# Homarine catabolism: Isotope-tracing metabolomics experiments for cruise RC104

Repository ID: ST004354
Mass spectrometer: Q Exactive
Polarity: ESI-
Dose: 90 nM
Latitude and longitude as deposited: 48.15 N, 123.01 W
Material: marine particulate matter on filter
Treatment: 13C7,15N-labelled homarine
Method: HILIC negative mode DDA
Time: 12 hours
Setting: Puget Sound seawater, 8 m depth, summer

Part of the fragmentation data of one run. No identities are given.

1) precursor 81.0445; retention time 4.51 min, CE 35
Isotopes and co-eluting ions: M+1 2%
| m/z | abundance |
| :-: | :-: |
| 81.0446 | 100.00 |
| 65.0133 | 19.37 |
| 64.0181 | 5.08 |
| 78.9578 | 0.78 |

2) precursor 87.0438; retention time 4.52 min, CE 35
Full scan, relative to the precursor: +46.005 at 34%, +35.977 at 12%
| m/z | abundance |
| :-: | :-: |
| 87.0439 | 100.00 |
| 70.3925 | 2.17 |
| 57.5224 | 2.12 |
| 59.1373 | 2.06 |
| 55.7476 | 1.81 |

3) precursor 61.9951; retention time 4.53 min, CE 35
| m/z | abundance |
| :-: | :-: |
| 61.9872 | 100.00 |
| 61.9952 | 33.20 |

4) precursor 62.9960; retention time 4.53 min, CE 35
| m/z | abundance |
| :-: | :-: |
| 62.9962 | 100.00 |

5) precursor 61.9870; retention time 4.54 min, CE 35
| m/z | abundance |
| :-: | :-: |
| 61.9872 | 100.00 |
| 61.9952 | 34.33 |
| 60.9919 | 0.64 |

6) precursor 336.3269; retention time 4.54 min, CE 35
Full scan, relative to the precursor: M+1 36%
| m/z | abundance |
| :-: | :-: |
| 336.3276 | 100.00 |
| 215.9072 | 16.41 |
| 274.8813 | 5.00 |
| 318.8878 | 4.29 |
| 215.8950 | 3.24 |
| 254.9062 | 2.93 |
| 58.0286 | 2.31 |
| 134.8231 | 2.05 |
| 302.6867 | 2.05 |
| 87.0260 | 2.03 |
| 149.1748 | 1.99 |
| 78.0424 | 1.90 |
| 52.9141 | 1.88 |
| 279.1829 | 1.85 |

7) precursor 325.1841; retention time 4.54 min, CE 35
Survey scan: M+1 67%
| m/z | abundance |
| :-: | :-: |
| 325.1844 | 100.00 |
| 183.0117 | 14.55 |
| 184.0193 | 2.19 |
| 61.9871 | 1.36 |
| 191.1503 | 1.35 |
| 176.1190 | 1.31 |
| 270.9426 | 1.31 |
| 223.9307 | 1.23 |
| 74.9986 | 1.22 |
| 53.0813 | 1.17 |
| 175.1794 | 1.15 |

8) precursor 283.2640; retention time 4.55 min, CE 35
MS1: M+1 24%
| m/z | abundance |
| :-: | :-: |
| 283.2644 | 100.00 |

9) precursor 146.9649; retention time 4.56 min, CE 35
| m/z | abundance |
| :-: | :-: |
| 61.9871 | 100.00 |

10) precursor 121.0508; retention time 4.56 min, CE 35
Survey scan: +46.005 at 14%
| m/z | abundance |
| :-: | :-: |
| 121.0509 | 100.00 |
| 65.9973 | 44.21 |
| 93.0334 | 27.71 |
| 94.9919 | 16.02 |
| 79.9076 | 9.27 |
| 59.9186 | 8.21 |

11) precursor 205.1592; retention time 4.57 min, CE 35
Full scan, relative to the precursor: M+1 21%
| m/z | abundance |
| :-: | :-: |
| 205.1593 | 100.00 |
| 56.9946 | 7.55 |
| 166.0536 | 3.37 |
| 59.9841 | 1.80 |
| 189.1284 | 0.79 |
| 125.8988 | 0.54 |

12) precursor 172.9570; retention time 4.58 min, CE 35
| m/z | abundance |
| :-: | :-: |
| 154.9466 | 100.00 |
| 172.9573 | 40.87 |
| 90.9702 | 5.20 |
| 132.0558 | 4.64 |

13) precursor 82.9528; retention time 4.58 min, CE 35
| m/z | abundance |
| :-: | :-: |
| 82.9529 | 100.00 |
| 66.9580 | 5.38 |

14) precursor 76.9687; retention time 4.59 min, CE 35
| m/z | abundance |
| :-: | :-: |
| 76.9688 | 100.00 |
| 59.9661 | 3.53 |
| 59.9841 | 2.33 |

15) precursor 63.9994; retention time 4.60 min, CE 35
| m/z | abundance |
| :-: | :-: |
| 63.9914 | 100.00 |
| 63.9995 | 34.33 |
| 63.9612 | 2.73 |

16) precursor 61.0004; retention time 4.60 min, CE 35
| m/z | abundance |
| :-: | :-: |
| 60.9919 | 100.00 |

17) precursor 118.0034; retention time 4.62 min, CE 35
| m/z | abundance |
| :-: | :-: |
| 118.0034 | 100.00 |
| 64.0180 | 32.76 |
| 91.0289 | 27.21 |
| 65.0132 | 19.26 |
| 77.0133 | 16.33 |
| 58.9828 | 12.47 |
| 86.9193 | 11.85 |

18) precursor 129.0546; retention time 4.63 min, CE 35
| m/z | abundance |
| :-: | :-: |
| 65.0132 | 100.00 |
| 129.0546 | 88.48 |
| 127.1071 | 63.12 |
| 76.9111 | 58.71 |

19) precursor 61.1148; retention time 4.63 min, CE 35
| m/z | abundance |
| :-: | :-: |
| 60.9919 | 100.00 |

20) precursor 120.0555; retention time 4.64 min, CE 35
| m/z | abundance |
| :-: | :-: |
| 120.0557 | 100.00 |
| 61.9872 | 5.21 |
| 79.0290 | 4.54 |
| 65.0133 | 3.92 |
| 88.8627 | 2.73 |
| 99.8922 | 2.57 |

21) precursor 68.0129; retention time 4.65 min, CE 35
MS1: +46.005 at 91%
| m/z | abundance |
| :-: | :-: |
| 68.0130 | 100.00 |
| 50.0024 | 36.33 |
| 65.9973 | 3.21 |
| 59.8976 | 2.48 |
| 64.8903 | 1.77 |
| 60.1932 | 1.70 |
| 56.4927 | 1.61 |

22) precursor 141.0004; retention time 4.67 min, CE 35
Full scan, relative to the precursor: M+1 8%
| m/z | abundance |
| :-: | :-: |
| 63.9613 | 100.00 |
| 141.0008 | 76.27 |
| 74.9926 | 65.48 |
| 93.0333 | 21.18 |
| 114.0087 | 15.89 |
| 78.0471 | 15.00 |
| 138.0059 | 14.38 |
| 62.9807 | 13.17 |

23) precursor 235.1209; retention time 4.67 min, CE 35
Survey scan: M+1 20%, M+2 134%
| m/z | abundance |
| :-: | :-: |
| 235.1212 | 100.00 |
| 177.0914 | 33.69 |
| 218.0945 | 15.44 |
| 217.1101 | 5.62 |
| 220.0975 | 5.27 |
| 217.0865 | 4.49 |
| 190.0993 | 2.83 |
| 220.1467 | 2.39 |
| 207.1387 | 2.06 |
| 216.1026 | 1.52 |

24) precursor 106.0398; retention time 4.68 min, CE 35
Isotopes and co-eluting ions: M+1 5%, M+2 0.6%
| m/z | abundance |
| :-: | :-: |
| 106.0399 | 100.00 |
| 65.0133 | 15.16 |
| 64.0181 | 9.17 |
| 59.9953 | 2.57 |
| 79.0290 | 0.63 |

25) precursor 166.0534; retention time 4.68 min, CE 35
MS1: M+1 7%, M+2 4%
| m/z | abundance |
| :-: | :-: |
| 166.0536 | 100.00 |
| 79.9562 | 46.46 |
| 80.9640 | 3.76 |

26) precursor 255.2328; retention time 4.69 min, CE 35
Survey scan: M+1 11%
| m/z | abundance |
| :-: | :-: |
| 255.2330 | 100.00 |

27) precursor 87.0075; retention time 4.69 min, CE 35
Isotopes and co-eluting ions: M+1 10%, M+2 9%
| m/z | abundance |
| :-: | :-: |
| 87.0077 | 100.00 |
| 80.0789 | 16.02 |
| 65.0381 | 15.00 |
| 61.0763 | 13.50 |
| 64.8956 | 11.87 |

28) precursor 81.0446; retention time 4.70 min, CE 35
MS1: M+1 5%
| m/z | abundance |
| :-: | :-: |
| 81.0446 | 100.00 |
| 65.0133 | 19.32 |
| 64.0181 | 5.29 |

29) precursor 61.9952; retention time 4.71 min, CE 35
| m/z | abundance |
| :-: | :-: |
| 61.9872 | 100.00 |
| 61.9952 | 32.64 |
| 60.9919 | 0.53 |

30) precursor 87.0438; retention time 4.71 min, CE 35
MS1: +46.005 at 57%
| m/z | abundance |
| :-: | :-: |
| 87.0440 | 100.00 |
| 72.1023 | 2.77 |
| 65.9628 | 2.53 |
| 51.0750 | 2.35 |
